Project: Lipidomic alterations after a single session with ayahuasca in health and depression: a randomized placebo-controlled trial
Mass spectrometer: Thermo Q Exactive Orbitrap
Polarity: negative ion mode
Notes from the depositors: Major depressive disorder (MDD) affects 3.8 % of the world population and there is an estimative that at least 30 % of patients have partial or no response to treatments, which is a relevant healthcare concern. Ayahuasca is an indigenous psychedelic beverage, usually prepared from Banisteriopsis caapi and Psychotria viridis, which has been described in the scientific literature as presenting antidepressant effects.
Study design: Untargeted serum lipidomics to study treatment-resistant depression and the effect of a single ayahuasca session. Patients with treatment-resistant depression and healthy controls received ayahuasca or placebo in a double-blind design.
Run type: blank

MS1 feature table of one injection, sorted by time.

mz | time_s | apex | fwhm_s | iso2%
255.9602 | 58 | 2.3e5 | 86 | -
141.0265 | 58 | 1.4e5 | 17 | -
128.0046 | 58 | 1.2e5 | 38 | -
317.1603 | 58 | 1.0e5 | 26 | -
174.0018 | 58 | 9.8e4 | 7 | -
127.8973 | 58 | 8.3e4 | 12 | -
350.8602 | 58 | 8.1e4 | 7 | -
144.0277 | 59 | 4.1e5 | 7 | -
467.1919 | 59 | 1.2e5 | 5 | -
195.0874 | 59 | 1.2e5 | 3 | -
141.0348 | 59 | 1.0e5 | 10 | -
433.2078 | 59 | 9.9e4 | 7 | -
300.0094 | 59 | 9.7e4 | 47 | -
181.0716 | 60 | 2.8e5 | 6 | -
496.8899 | 60 | 1.8e5 | 36 | -
556.8566 | 60 | 1.6e5 | 36 | -
169.1233 | 60 | 8.8e4 | 7 | -
452.0720 | 60 | 8.0e4 | 13 | -
151.0399 | 61 | 4.2e5 | 12 | -
143.9913 | 61 | 3.9e5 | 88 | -
217.0482 | 61 | 3.8e5 | 6 | -
219.0453 | 61 | 1.4e5 | 6 | -
182.9885 | 61 | 1.1e5 | 12 | -
359.1709 | 61 | 9.3e4 | 37 | -
337.9652 | 61 | 8.1e4 | 19 | -
198.9755 | 61 | 7.9e4 | 11 | -
244.0671 | 61 | 1.1e5 | 7 | -
213.0557 | 61 | 1.1e5 | 6 | -
191.0560 | 61 | 9.4e4 | 13 | -
155.0082 | 61 | 9.2e4 | 34 | -
257.1030 | 61 | 8.9e4 | 64 | -
165.0555 | 61 | 8.6e4 | 10 | -
375.1810 | 62 | 4.3e5 | 5 | -
309.1736 | 62 | 1.8e5 | 5 | -
277.1081 | 62 | 1.8e5 | 4 | -
373.0103 | 62 | 1.4e5 | 4 | -
136.0165 | 62 | 1.4e5 | 8 | -
517.2051 | 62 | 1.3e5 | 4 | -
168.0301 | 62 | 1.1e5 | 30 | -
257.0519 | 62 | 9.3e4 | 21 | -
301.1443 | 63 | 1.4e5 | 5 | -
297.1343 | 63 | 1.1e5 | 5 | -
327.1803 | 63 | 1.1e5 | 23 | -
343.1760 | 63 | 8.1e4 | 5 | -
175.9541 | 63 | 8.1e4 | 19 | -
213.1132 | 63 | 8.1e4 | 8 | -
463.3028 | 64 | 2.7e5 | 4 | -
141.0626 | 64 | 2.6e5 | 8 | -
514.3238 | 64 | 2.4e5 | 5 | -
487.3054 | 64 | 1.9e5 | 5 | -
139.0231 | 64 | 1.2e5 | 30 | -
357.1554 | 64 | 1.1e5 | 6 | -
375.1658 | 64 | 1.1e5 | 15 | -
463.1975 | 64 | 2.7e5 | 5 | -
146.9720 | 64 | 2.6e5 | 160 | -
127.0400 | 64 | 1.6e5 | 14 | -
165.0407 | 64 | 1.3e5 | 25 | -
227.1290 | 64 | 1.1e5 | 39 | -
141.0305 | 64 | 1.0e5 | 17 | -
276.9683 | 64 | 9.1e4 | 23 | -
165.8944 | 64 | 8.7e4 | 20 | -
396.1457 | 65 | 1.4e5 | 8 | -
393.1711 | 65 | 9.7e4 | 8 | -
132.9235 | 65 | 9.2e4 | 20 | -
474.9078 | 65 | 8.8e4 | 40 | -
818.5836 | 65 | 8.5e4 | 9 | -
294.9425 | 66 | 1.1e5 | 10 | -
271.1188 | 66 | 1.1e5 | 15 | -
147.0131 | 66 | 1.1e5 | 49 | -
196.9025 | 66 | 8.5e4 | 12 | -
169.9360 | 66 | 8.1e4 | 5 | -
796.3552 | 66 | 4.2e5 | 5 | -
346.2093 | 66 | 2.3e5 | 5 | -
256.9578 | 66 | 1.8e5 | 48 | -
172.9499 | 66 | 1.2e5 | 23 | -
456.8430 | 66 | 1.1e5 | 23 | -
491.2286 | 67 | 3.1e5 | 6 | -
769.3357 | 67 | 2.8e5 | 6 | 28
127.9965 | 67 | 2.7e5 | 63 | -
141.0264 | 67 | 1.3e5 | 11 | -
319.1904 | 67 | 1.2e5 | 4 | -
374.9486 | 67 | 8.2e4 | 111 | -
356.9759 | 68 | 1.8e5 | 24 | -
271.2279 | 68 | 9.4e4 | 49 | -
352.9287 | 68 | 8.7e4 | 36 | -
459.2821 | 68 | 8.4e4 | 4 | -
229.1080 | 68 | 8.0e4 | 8 | -
178.0953 | 69 | 1.1e5 | 11 | -
456.1429 | 69 | 1.1e5 | 4 | -
144.0277 | 70 | 3.4e5 | 15 | -
490.2883 | 70 | 1.5e5 | 4 | -
167.0711 | 70 | 8.5e4 | 15 | -
146.9600 | 71 | 2.1e5 | 22 | -
487.3135 | 71 | 1.6e5 | 4 | -
463.2691 | 71 | 9.8e4 | 4 | -
838.3649 | 72 | 2.1e5 | 3 | -
505.2438 | 72 | 1.3e5 | 5 | -
811.3460 | 72 | 1.1e5 | 3 | -
142.0226 | 72 | 9.2e4 | 6 | -
376.9436 | 72 | 9.0e4 | 7 | -
